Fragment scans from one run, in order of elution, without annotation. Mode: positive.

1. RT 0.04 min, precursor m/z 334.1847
|m/z|intensidade|
|:-:|:-:|
|97.1045|276|
|98.9799|208|
|101.0543|374|
|108.9224|185|
|111.0075|175|
|112.9375|369|
|114.9837|255|
|122.9909|171|
|127.0475|108|
|141.0626|88|
|148.9700|276|
|155.0733|126|
|157.0292|184|
|164.9490|97|
|167.0841|230|
|169.0347|278|
|171.0338|364|
|204.1013|106|
|256.9711|117|
|299.0947|216|
|316.1850|358|
|317.1714|999|

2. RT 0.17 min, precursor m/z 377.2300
|m/z|intensidade|
|:-:|:-:|
|122.9985|86|
|158.1246|92|
|169.0721|62|
|204.8930|91|
|207.1639|57|
|221.1977|73|
|235.1218|70|
|289.2847|161|
|291.2796|83|
|300.1579|70|
|301.2741|104|
|303.2367|104|
|305.2849|70|
|317.0396|217|
|319.2438|113|
|331.2580|91|
|333.2485|70|
|335.3739|111|
|341.3474|161|
|342.3435|208|
|359.2190|999|
|360.1788|272|

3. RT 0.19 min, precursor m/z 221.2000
|m/z|intensidade|
|:-:|:-:|
|123.0008|45|
|124.9529|124|
|159.1535|47|
|161.0573|140|
|163.0452|143|
|175.1674|102|
|179.1044|202|
|193.0634|104|
|203.0399|999|

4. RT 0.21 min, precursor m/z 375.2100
|m/z|intensidade|
|:-:|:-:|
|109.0757|79|
|123.0515|97|
|157.0719|67|
|169.0041|73|
|255.1400|127|
|271.2798|104|
|273.0711|63|
|287.1443|64|
|301.2154|88|
|311.3257|70|
|312.3015|70|
|313.1546|86|
|315.0581|139|
|317.0363|140|
|319.0780|94|
|330.2419|59|
|331.1689|192|
|333.1168|113|
|340.2050|153|
|357.1707|999|
|358.2661|407|
|359.1535|108|

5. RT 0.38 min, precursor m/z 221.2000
|m/z|intensidade|
|:-:|:-:|
|95.0557|46|
|109.1328|68|
|113.0158|81|
|121.0399|81|
|123.0946|62|
|125.1273|139|
|159.1340|78|
|161.0790|263|
|162.9862|125|
|175.1465|265|
|177.1174|71|
|178.0569|50|
|179.1295|211|
|203.2146|999|

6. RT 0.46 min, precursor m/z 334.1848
|m/z|intensidade|
|:-:|:-:|
|97.0188|408|
|99.0057|198|
|100.9783|283|
|109.0418|233|
|111.0189|115|
|112.9580|246|
|115.0432|277|
|123.0517|176|
|126.9836|98|
|130.9898|133|
|139.0382|117|
|148.9715|240|
|155.1005|140|
|157.0643|131|
|167.0832|206|
|169.1041|366|
|170.9963|471|
|257.1495|141|
|271.1665|100|
|299.1548|260|
|316.1605|343|
|317.1082|999|

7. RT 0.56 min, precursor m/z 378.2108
|m/z|intensidade|
|:-:|:-:|
|97.0970|233|
|99.0106|431|
|101.0477|226|
|111.0614|192|
|113.0448|177|
|114.9871|131|
|123.0826|318|
|141.0767|205|
|155.1071|120|
|157.0599|328|
|183.1421|131|
|248.2102|107|
|276.1123|113|
|311.2220|102|
|315.1470|252|
|318.1820|250|
|320.2275|226|
|333.3497|120|
|342.2728|106|
|343.2821|441|
|360.2871|999|
|361.2600|712|

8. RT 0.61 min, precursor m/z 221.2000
|m/z|intensidade|
|:-:|:-:|
|125.0938|65|
|135.1049|72|
|137.0433|67|
|151.1003|49|
|161.0455|163|
|163.1193|89|
|164.1508|49|
|165.0746|43|
|175.0547|272|
|177.1090|124|
|179.1081|134|
|185.1042|60|
|193.2254|117|
|203.0732|999|

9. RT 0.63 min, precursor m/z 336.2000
|m/z|intensidade|
|:-:|:-:|
|95.1144|96|
|97.1065|107|
|99.0600|62|
|101.0205|97|
|113.0859|63|
|115.1029|113|
|123.1550|140|
|125.0258|102|
|131.0747|120|
|151.9826|62|
|157.0500|125|
|169.1241|86|
|193.1989|90|
|251.0157|72|
|261.1121|69|
|273.1076|108|
|276.2802|123|
|278.2712|77|
|300.3329|131|
|301.1578|506|
|318.3050|685|
|319.2249|999|

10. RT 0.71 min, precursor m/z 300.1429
|m/z|intensidade|
|:-:|:-:|
|211.2292|92|
|237.1641|63|
|240.0823|61|
|255.1610|132|
|264.1696|73|
|265.1370|48|
|282.1284|380|
|283.1332|999|

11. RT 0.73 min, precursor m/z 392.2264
|m/z|intensidade|
|:-:|:-:|
|97.0504|151|
|99.0274|133|
|113.1020|218|
|115.0442|120|
|122.9811|167|
|149.0216|277|
|149.9330|117|
|155.0072|117|
|157.0371|233|
|262.2581|98|
|279.1533|189|
|280.1616|153|
|329.2253|175|
|332.2009|105|
|333.0128|171|
|334.1905|174|
|341.3572|100|
|351.0073|149|
|356.4182|125|
|357.2852|528|
|374.2241|999|
|375.1591|612|

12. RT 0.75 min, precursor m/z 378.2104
|m/z|intensidade|
|:-:|:-:|
|92.1034|402|
|97.0643|999|
|97.9560|316|
|99.0439|919|
|101.0586|632|
|111.0801|546|
|113.0591|436|
|115.0745|397|
|123.0796|492|
|131.0705|495|
|206.0146|298|
|331.2258|324|
|337.3669|361|
|360.2168|563|

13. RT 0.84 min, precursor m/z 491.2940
|m/z|intensidade|
|:-:|:-:|
|169.1158|100|
|301.2252|120|
|343.0262|127|
|371.3302|152|
|383.4259|75|
|393.2102|94|
|403.2966|166|
|406.2055|85|
|414.1852|74|
|417.2588|116|
|429.4504|87|
|431.2537|232|
|433.2967|298|
|436.2852|80|
|445.4057|158|
|447.2750|109|
|455.3427|285|
|456.3537|135|
|459.2751|102|
|463.3889|75|
|473.2230|999|
|474.2984|521|

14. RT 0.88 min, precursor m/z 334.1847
|m/z|intensidade|
|:-:|:-:|
|97.0083|405|
|99.0049|178|
|100.9815|355|
|108.9842|227|
|111.0107|208|
|112.9727|309|
|115.0500|317|
|123.0675|135|
|138.9648|142|
|141.0059|262|
|148.9620|238|
|156.9565|197|
|167.0121|235|
|169.0064|306|
|171.0613|336|
|204.0837|116|
|257.1326|114|
|267.0673|112|
|271.0261|146|
|299.0634|239|
|316.2172|323|
|317.1078|999|

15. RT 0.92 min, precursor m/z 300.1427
|m/z|intensidade|
|:-:|:-:|
|212.2132|49|
|224.9787|76|
|226.2542|51|
|237.1575|45|
|254.1445|92|
|255.0211|61|
|282.0856|364|
|283.0715|999|

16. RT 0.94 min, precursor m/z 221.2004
|m/z|intensidade|
|:-:|:-:|
|109.1341|110|
|113.0523|52|
|123.1359|46|
|125.1403|67|
|135.1760|41|
|137.1077|40|
|139.1198|48|
|147.1244|43|
|161.0863|282|
|163.1906|226|
|175.2002|255|
|179.1779|206|
|185.2321|68|
|193.1823|118|
|203.2529|999|

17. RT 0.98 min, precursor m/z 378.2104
|m/z|intensidade|
|:-:|:-:|
|97.1104|386|
|99.0573|295|
|101.0468|147|
|109.0856|138|
|111.0631|211|
|113.0520|186|
|115.0490|332|
|123.0232|250|
|132.0901|109|
|137.0294|173|
|141.0948|170|
|157.0266|252|
|167.0288|111|
|169.1278|126|
|248.2848|125|
|269.2917|116|
|315.1907|136|
|318.1523|404|
|334.3320|136|
|343.1179|417|
|360.2316|999|
|361.2498|599|

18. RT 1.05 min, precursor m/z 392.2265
|m/z|intensidade|
|:-:|:-:|
|99.0016|131|
|113.0410|276|
|115.1177|98|
|123.0881|122|
|125.1350|81|
|149.1046|312|
|157.1790|93|
|169.1496|94|
|171.0854|137|
|195.2045|83|
|279.3384|133|
|280.2156|222|
|329.1870|213|
|332.1927|234|
|334.2582|131|
|341.2704|99|
|346.3431|100|
|348.1784|113|
|351.2935|78|
|357.1800|202|
|374.2458|955|
|375.1779|999|

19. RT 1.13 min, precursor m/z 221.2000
|m/z|intensidade|
|:-:|:-:|
|109.0936|71|
|123.1119|51|
|125.1686|164|
|133.1557|58|
|134.8543|54|
|149.0649|51|
|159.0922|45|
|161.1407|163|
|163.0276|163|
|165.0404|92|
|175.0929|267|
|177.1452|131|
|179.0928|150|
|184.9953|92|
|193.0861|203|
|203.0973|999|
|204.0476|84|

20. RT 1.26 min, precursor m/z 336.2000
|m/z|intensidade|
|:-:|:-:|
|97.0380|150|
|99.0691|65|
|101.0723|159|
|109.0940|105|
|115.1129|120|
|122.9464|184|
|137.0546|90|
|165.0742|66|
|169.0560|105|
|215.1442|88|
|226.2235|102|
|248.1394|127|
|260.2884|71|
|273.2406|59|
|276.0949|125|
|278.1677|206|
|279.0894|83|
|285.2658|190|
|299.7356|77|
|301.2173|342|
|318.2136|900|
|319.1913|999|

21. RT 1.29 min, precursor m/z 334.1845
|m/z|intensidade|
|:-:|:-:|
|96.9901|446|
|99.0302|189|
|100.9782|415|
|108.9877|340|
|111.0294|179|
|113.0595|354|
|114.9915|359|
|123.0310|204|
|125.0008|113|
|149.1034|288|
|155.0344|126|
|157.0252|226|
|167.0335|255|
|169.0927|256|
|171.0526|638|
|257.0719|161|
|267.2585|99|
|271.1101|126|
|299.2340|260|
|315.2641|101|
|316.2186|353|
|317.2026|999|

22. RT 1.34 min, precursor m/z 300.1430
|m/z|intensidade|
|:-:|:-:|
|238.0992|57|
|255.1869|122|
|265.0148|61|
|282.0904|336|
|283.0548|999|

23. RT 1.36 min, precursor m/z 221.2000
|m/z|intensidade|
|:-:|:-:|
|111.0444|50|
|123.0517|78|
|125.0592|60|
|133.0254|126|
|135.1097|48|
|145.0040|55|
|147.0923|42|
|149.0071|47|
|161.1717|120|
|163.0377|174|
|165.1338|91|
|175.1509|136|
|177.0900|124|
|179.0364|115|
|185.1389|56|
|193.0393|67|
|203.1322|999|

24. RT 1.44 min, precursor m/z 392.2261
|m/z|intensidade|
|:-:|:-:|
|97.0778|169|
|99.0142|199|
|101.1156|96|
|113.0678|202|
|115.1067|114|
|121.1221|86|
|123.0752|82|
|148.9802|249|
|149.9511|135|
|156.9996|203|
|280.2212|180|
|307.0284|106|
|313.2755|82|
|315.0013|109|
|329.1334|217|
|332.0304|107|
|334.2908|104|
|347.3452|125|
|356.3947|150|
|357.2381|400|
|374.2598|793|
|375.2047|999|

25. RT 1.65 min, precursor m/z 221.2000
|m/z|intensidade|
|:-:|:-:|
|109.0535|48|
|111.0660|70|
|125.0511|51|
|135.1322|121|
|147.0072|96|
|161.0406|247|
|163.0612|118|
|165.1761|54|
|175.1167|232|
|177.1669|143|
|179.0478|244|
|193.1451|182|
|203.0379|999|
|204.0388|52|

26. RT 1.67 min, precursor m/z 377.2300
|m/z|intensidade|
|:-:|:-:|
|98.9874|50|
|123.0809|52|
|265.1263|45|
|288.3154|42|
|289.1289|67|
|305.2626|70|
|317.1546|238|
|319.2214|128|
|331.1472|121|
|333.0896|77|
|335.1020|56|
|342.1244|126|
|359.0917|999|
|360.2193|155|

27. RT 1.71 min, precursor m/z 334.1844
|m/z|intensidade|
|:-:|:-:|
|97.0485|324|
|98.9794|256|
|101.0528|426|
|109.0623|257|
|111.0885|170|
|113.0278|304|
|115.0882|300|
|123.0713|157|
|125.0689|126|
|127.0411|98|
|131.0238|125|
|149.0096|221|
|157.0060|142|
|167.0557|269|
|169.1018|337|
|171.0589|410|
|187.1936|97|
|204.1035|101|
|257.1908|170|
|299.3440|172|
|316.2413|374|
|317.2029|999|

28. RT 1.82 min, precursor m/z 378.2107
|m/z|intensidade|
|:-:|:-:|
|97.0961|187|
|99.0660|373|
|101.0246|175|
|109.1167|139|
|111.0617|159|
|112.9686|100|
|115.0837|286|
|123.0554|179|
|140.9463|188|
|154.9907|131|
|157.0627|113|
|169.1621|92|
|248.2209|221|
|315.2290|225|
|318.1759|351|
|320.2313|91|
|325.3828|87|
|334.0446|90|
|336.2296|89|
|343.2116|290|
|360.2541|859|
|361.2224|999|

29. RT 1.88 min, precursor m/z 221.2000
|m/z|intensidade|
|:-:|:-:|
|109.0770|83|
|125.1259|59|
|145.0913|40|
|147.1160|45|
|161.0471|256|
|162.1347|56|
|163.1922|219|
|165.1275|63|
|175.1621|208|
|179.2133|65|
|193.2113|161|
|203.1999|999|

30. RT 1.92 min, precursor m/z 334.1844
|m/z|intensidade|
|:-:|:-:|
|96.9932|350|
|99.0026|219|
|101.0034|534|
|109.0254|234|
|110.9719|172|
|112.9677|335|
|115.0337|273|
|123.0264|158|
|125.0216|124|
|131.0376|167|
|141.0254|161|
|148.9932|257|
|155.0519|121|
|157.0496|187|
|167.0296|336|
|168.9942|444|
|171.0289|386|
|257.0564|116|
|271.1403|184|
|299.1170|300|
|316.2017|324|
|317.1080|999|

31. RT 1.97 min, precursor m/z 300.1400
|m/z|intensidade|
|:-:|:-:|
|201.9765|41|
|240.0555|61|
|254.1713|109|
|255.2304|63|
|258.7997|64|
|264.1519|78|
|265.2488|86|
|272.0321|66|
|282.1873|307|
|283.1161|999|

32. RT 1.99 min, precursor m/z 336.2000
|m/z|intensidade|
|:-:|:-:|
|95.0400|176|
|97.0790|126|
|99.0576|118|
|101.0002|118|
|109.0339|85|
|112.9990|102|
|115.0293|195|
|123.0286|160|
|125.1510|113|
|138.0190|75|
|139.0426|114|
|164.0814|76|
|169.1317|128|
|197.1583|71|
|204.0990|103|
|251.2025|146|
|273.1378|108|
|276.0809|101|
|292.0522|100|
|301.1655|298|
|318.2746|745|
|319.2794|999|

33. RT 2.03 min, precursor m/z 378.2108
|m/z|intensidade|
|:-:|:-:|
|97.0450|283|
|99.0038|274|
|101.0425|203|
|111.0308|188|
|113.0905|254|
|115.0448|283|
|121.1621|92|
|123.0953|179|
|140.9649|229|
|142.0216|124|
|156.8913|284|
|183.0521|88|
|248.0641|219|
|252.1058|103|
|295.0440|93|
|315.1402|118|
|318.1790|196|
|333.0441|128|
|337.0857|107|
|343.1280|246|
|360.1166|999|
|361.1867|583|

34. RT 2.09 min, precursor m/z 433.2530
|m/z|intensidade|
|:-:|:-:|
|127.1042|75|
|141.1473|113|
|211.1078|135|
|247.1646|86|
|275.1898|177|
|293.2115|83|
|299.1378|86|
|313.2279|178|
|321.1340|118|
|323.0089|115|
|329.1859|80|
|335.1651|156|
|345.2017|268|
|359.3350|141|
|373.1405|294|
|375.3414|119|
|387.0505|121|
|389.0383|202|
|397.1351|122|
|398.2309|108|
|415.2121|999|
|416.2766|763|

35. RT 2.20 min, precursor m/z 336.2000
|m/z|intensidade|
|:-:|:-:|
|97.0760|145|
|101.0853|121|
|113.0907|165|
|115.1099|207|
|123.0943|88|
|130.9811|99|
|137.0056|77|
|141.0223|79|
|155.1363|94|
|156.9930|106|
|159.0178|111|
|164.1574|102|
|169.0134|79|
|179.1194|82|
|201.0793|97|
|222.2518|97|
|274.2255|133|
|276.1989|93|
|278.3461|104|
|301.2445|279|
|318.2253|999|
|319.2049|821|

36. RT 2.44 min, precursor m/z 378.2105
|m/z|intensidade|
|:-:|:-:|
|83.1010|134|
|97.0839|283|
|98.9648|353|
|100.9760|142|
|113.0144|160|
|115.0502|231|
|122.9992|258|
|141.0875|249|
|142.0524|117|
|149.1201|105|
|157.0304|222|
|248.2375|277|
|290.2734|131|
|297.1884|125|
|315.2902|202|
|318.2445|213|
|320.2513|151|
|336.2550|108|
|342.2480|174|
|343.1631|204|
|360.3050|999|
|361.2148|719|

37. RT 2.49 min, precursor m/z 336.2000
|m/z|intensidade|
|:-:|:-:|
|97.1162|104|
|99.0787|110|
|101.0982|108|
|111.0940|74|
|113.0475|88|
|115.0921|199|
|123.0595|211|
|131.1041|92|
|137.1301|73|
|164.1424|45|
|169.1057|83|
|171.1204|52|
|180.9202|50|
|222.1851|81|
|272.9230|80|
|276.2753|109|
|277.2398|56|
|294.2433|69|
|300.1868|129|
|301.2597|222|
|318.2509|999|
|319.2082|561|

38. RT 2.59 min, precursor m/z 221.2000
|m/z|intensidade|
|:-:|:-:|
|83.0461|42|
|123.0884|59|
|125.0917|60|
|134.9512|59|
|137.1479|77|
|147.0589|137|
|149.1087|77|
|151.1211|63|
|161.0756|148|
|163.0969|240|
|164.2110|51|
|165.0699|107|
|175.1602|193|
|193.1418|270|
|203.1747|999|
|204.1612|201|

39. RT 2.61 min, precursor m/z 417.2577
|m/z|intensidade|
|:-:|:-:|
|113.0344|79|
|123.0253|82|
|187.0772|75|
|255.1362|81|
|262.7071|75|
|313.2273|157|
|327.0558|138|
|329.1457|386|
|335.0826|113|
|343.1221|133|
|354.9643|124|
|357.1688|380|
|359.0744|201|
|371.2918|161|
|373.0997|275|
|381.3325|158|
|382.2921|132|
|385.1344|81|
|387.1516|190|
|388.8992|113|
|399.1793|999|
|400.3173|798|

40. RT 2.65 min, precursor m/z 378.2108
|m/z|intensidade|
|:-:|:-:|
|94.9855|166|
|97.0318|294|
|99.0407|148|
|109.0328|265|
|110.9862|145|
|113.0983|214|
|114.9459|376|
|122.9934|382|
|137.0490|114|
|140.9820|262|
|155.0247|106|
|157.0610|189|
|248.2248|381|
|255.1687|108|
|290.2754|187|
|292.7714|309|
|296.0207|148|
|296.8939|174|
|318.1698|385|
|343.1807|236|
|360.2634|999|
|361.1035|734|

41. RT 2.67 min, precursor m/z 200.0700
|m/z|intensidade|
|:-:|:-:|
|140.1553|185|
|158.0803|999|
|159.0325|133|
|182.2180|136|
|183.2122|66|

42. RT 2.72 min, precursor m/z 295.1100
|m/z|intensidade|
|:-:|:-:|
|122.9626|166|
|137.0528|68|
|149.0607|88|
|164.9915|64|
|179.1657|47|
|181.1156|90|
|191.1549|77|
|195.2277|52|
|197.1102|46|
|199.1318|53|
|207.1632|120|
|211.1802|45|
|221.0998|78|
|233.2169|94|
|235.2260|191|
|237.0547|127|
|249.2455|103|
|251.1624|60|
|253.2864|60|
|259.1673|258|
|277.1150|999|
|278.2159|106|

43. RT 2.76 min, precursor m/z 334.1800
|m/z|intensidade|
|:-:|:-:|
|97.0378|267|
|98.9741|106|
|101.0789|348|
|109.0492|192|
|110.9586|146|
|112.9409|237|
|115.0894|230|
|123.0618|189|
|131.0307|92|
|140.9818|133|
|149.0029|269|
|156.9954|195|
|167.0534|185|
|168.9663|249|
|170.9941|372|
|187.0206|103|
|257.0803|185|
|267.1082|97|
|274.1458|80|
|299.2008|146|
|316.3124|239|
|317.1095|999|

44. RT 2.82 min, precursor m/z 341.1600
|m/z|intensidade|
|:-:|:-:|
|121.0070|63|
|122.9706|95|
|137.0564|124|
|165.0421|61|
|181.0051|130|
|183.0375|71|
|193.1113|69|
|209.1012|250|
|211.0956|111|
|223.0771|100|
|235.1371|77|
|253.1228|218|
|265.1190|66|
|267.1147|130|
|279.1543|55|
|281.1574|316|
|283.1623|69|
|295.2483|175|
|297.1328|67|
|305.1572|276|
|313.2119|52|
|323.1673|999|

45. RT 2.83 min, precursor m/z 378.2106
|m/z|intensidade|
|:-:|:-:|
|95.0854|471|
|96.0545|314|
|97.0645|999|
|99.0437|848|
|101.0592|848|
|113.0592|972|
|114.0777|292|
|123.0801|431|
|131.0697|537|
|137.0949|332|
|141.0909|663|
|142.0998|350|
|143.1495|304|
|170.9298|279|
|196.1298|280|
|246.9880|361|
|355.3275|375|
|360.2253|412|
|360.2544|432|

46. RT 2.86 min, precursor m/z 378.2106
|m/z|intensidade|
|:-:|:-:|
|99.0218|201|
|100.9998|121|
|109.0923|116|
|111.0701|252|
|112.9332|251|
|115.0267|305|
|123.0943|161|
|139.0759|122|
|141.0404|100|
|157.0492|318|
|183.1159|150|
|191.0442|105|
|248.2072|234|
|297.0811|107|
|315.1471|176|
|318.1684|161|
|319.2253|168|
|337.0649|111|
|342.2860|168|
|343.2301|195|
|360.3179|999|
|361.2497|435|

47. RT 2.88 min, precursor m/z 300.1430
|m/z|intensidade|
|:-:|:-:|
|237.1033|43|
|255.1310|101|
|264.2740|45|
|282.2179|355|
|283.2511|999|

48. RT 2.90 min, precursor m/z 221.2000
|m/z|intensidade|
|:-:|:-:|
|113.0958|76|
|119.1035|54|
|120.9969|103|
|123.1049|67|
|135.0443|59|
|137.1215|132|
|151.1521|56|
|161.2038|170|
|163.1510|131|
|175.0910|320|
|177.0998|106|
|179.2272|186|
|192.9758|158|
|203.1249|999|
|204.1090|77|

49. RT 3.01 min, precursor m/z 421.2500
|m/z|intensidade|
|:-:|:-:|
|141.0165|54|
|153.1521|61|
|189.0310|68|
|245.0757|62|
|249.1935|73|
|263.1923|67|
|333.3210|131|
|339.1862|59|
|343.2358|62|
|345.2421|57|
|347.2792|79|
|359.3569|92|
|361.1835|418|
|361.9218|75|
|363.3311|263|
|364.0691|56|
|375.3963|137|
|379.2005|119|
|385.3638|102|
|386.2897|88|
|403.3473|999|
|404.2838|249|

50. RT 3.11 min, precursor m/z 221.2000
|m/z|intensidade|
|:-:|:-:|
|109.1348|51|
|111.0780|60|
|123.0864|81|
|125.0769|64|
|163.1575|204|
|175.2267|238|
|177.0530|65|
|178.1009|62|
|189.1936|59|
|193.0918|66|
|203.1521|999|
|204.2333|81|

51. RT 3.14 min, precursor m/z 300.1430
|m/z|intensidade|
|:-:|:-:|
|122.9695|46|
|226.1445|76|
|240.1394|138|
|241.1361|106|
|242.2628|84|
|243.1163|52|
|254.2251|49|
|255.1534|57|
|256.1114|76|
|258.2474|107|
|264.2467|59|
|265.1541|51|
|282.1764|608|
|283.0887|999|

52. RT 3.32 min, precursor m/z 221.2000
|m/z|intensidade|
|:-:|:-:|
|109.0938|51|
|113.0426|108|
|125.0048|74|
|133.1155|50|
|137.0411|62|
|147.0304|56|
|149.1806|51|
|159.1584|63|
|161.1339|222|
|163.1306|209|
|165.0160|50|
|175.1396|245|
|177.0352|91|
|179.1001|92|
|193.1100|101|
|203.0352|999|
|204.1141|49|

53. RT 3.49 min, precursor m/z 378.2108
|m/z|intensidade|
|:-:|:-:|
|95.1287|115|
|97.0648|139|
|99.0388|213|
|101.0461|120|
|111.0865|199|
|113.0807|141|
|115.0324|313|
|123.0198|207|
|125.0523|75|
|157.0926|238|
|181.1169|76|
|210.2280|80|
|248.1847|278|
|315.1190|219|
|318.2105|252|
|320.2654|129|
|333.1273|100|
|342.2589|81|
|343.2318|285|
|360.2121|999|
|361.1759|862|
|363.4231|75|

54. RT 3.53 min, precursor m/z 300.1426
|m/z|intensidade|
|:-:|:-:|
|169.1104|59|
|173.0025|44|
|181.2301|44|
|223.1418|82|
|239.1299|65|
|240.0228|53|
|240.9323|47|
|254.0827|158|
|255.1091|135|
|258.0410|43|
|264.1157|87|
|265.1535|52|
|272.0470|41|
|282.1164|342|
|283.1586|999|

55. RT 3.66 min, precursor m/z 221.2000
|m/z|intensidade|
|:-:|:-:|
|109.0426|42|
|110.1009|45|
|110.9865|116|
|113.0084|86|
|123.1030|132|
|124.9661|47|
|133.1671|47|
|136.0787|46|
|139.1786|45|
|147.0985|56|
|161.0915|88|
|163.0990|190|
|165.2125|66|
|175.1349|310|
|177.1485|128|
|179.1342|427|
|179.9920|66|
|203.0532|999|

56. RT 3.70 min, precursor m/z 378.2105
|m/z|intensidade|
|:-:|:-:|
|97.0225|157|
|99.0392|110|
|111.0082|117|
|112.9836|213|
|115.0770|149|
|123.0862|82|
|141.1193|232|
|142.1039|66|
|157.1390|282|
|164.1372|61|
|169.1472|85|
|183.0820|75|
|248.2515|128|
|290.2886|66|
|293.1362|80|
|296.1243|84|
|315.1409|138|
|318.1816|125|
|342.1180|63|
|343.1664|204|
|360.2039|999|
|361.1266|386|

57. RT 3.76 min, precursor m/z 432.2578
|m/z|intensidade|
|:-:|:-:|
|123.0255|75|
|127.0488|133|
|141.1455|158|
|235.0418|70|
|275.0587|167|
|289.2216|110|
|303.1211|93|
|319.0620|96|
|321.0098|170|
|322.9853|137|
|335.0975|160|
|345.3694|128|
|355.2345|89|
|370.2083|89|
|373.2441|180|
|375.3115|280|
|389.2821|99|
|397.2258|185|
|398.2765|165|
|405.2588|67|
|415.2825|999|
|416.3095|683|

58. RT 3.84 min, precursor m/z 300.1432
|m/z|intensidade|
|:-:|:-:|
|184.0942|53|
|200.0473|43|
|237.1492|45|
|240.1330|77|
|241.0764|53|
|254.1746|100|
|255.2642|44|
|265.2493|69|
|282.1982|391|
|283.2356|999|

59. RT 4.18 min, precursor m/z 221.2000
|m/z|intensidade|
|:-:|:-:|
|107.0388|53|
|109.0217|96|
|111.0780|49|
|113.0612|45|
|123.0613|46|
|125.0690|73|
|149.0404|64|
|151.0573|42|
|159.0858|46|
|161.1371|121|
|163.0188|110|
|165.1035|106|
|175.0502|222|
|179.0303|137|
|193.1707|86|
|203.0555|999|
|204.1666|80|

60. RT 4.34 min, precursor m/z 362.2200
|m/z|intensidade|
|:-:|:-:|
|97.1164|125|
|99.0474|146|
|101.0741|62|
|109.0438|49|
|111.0316|71|
|113.0526|167|
|115.0964|72|
|123.0784|73|
|141.0874|46|
|157.0354|119|
|232.0998|90|
|285.0771|55|
|298.8343|57|
|302.2745|110|
|317.2029|65|
|325.9913|84|
|327.1403|211|
|343.1857|70|
|344.2556|234|
|345.1431|999|

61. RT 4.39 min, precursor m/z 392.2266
|m/z|intensidade|
|:-:|:-:|
|99.0492|176|
|113.0926|287|
|115.1059|127|
|123.0479|121|
|127.1105|96|
|148.9824|232|
|157.1051|250|
|167.1119|100|
|262.2153|111|
|278.2689|116|
|280.2123|150|
|332.2718|182|
|333.2600|121|
|338.4142|109|
|348.3230|135|
|351.1721|414|
|356.1380|200|
|357.2013|470|
|369.1397|171|
|373.2527|121|
|374.3616|775|
|375.2280|999|

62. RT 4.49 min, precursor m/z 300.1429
|m/z|intensidade|
|:-:|:-:|
|240.0742|76|
|241.0630|47|
|254.3083|84|
|255.0880|50|
|264.1824|43|
|265.0829|92|
|282.1450|395|
|283.1998|999|

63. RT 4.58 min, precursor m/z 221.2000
|m/z|intensidade|
|:-:|:-:|
|109.0429|63|
|111.0846|49|
|113.1094|79|
|125.0486|70|
|147.0891|45|
|149.1296|41|
|151.0923|67|
|161.2103|191|
|163.0698|290|
|165.1396|125|
|175.1989|324|
|177.1580|113|
|179.2296|122|
|185.2383|73|
|189.1795|43|
|193.2311|119|
|203.0941|999|
|204.1649|81|

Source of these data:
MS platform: LTQ Velos ETD
Sample: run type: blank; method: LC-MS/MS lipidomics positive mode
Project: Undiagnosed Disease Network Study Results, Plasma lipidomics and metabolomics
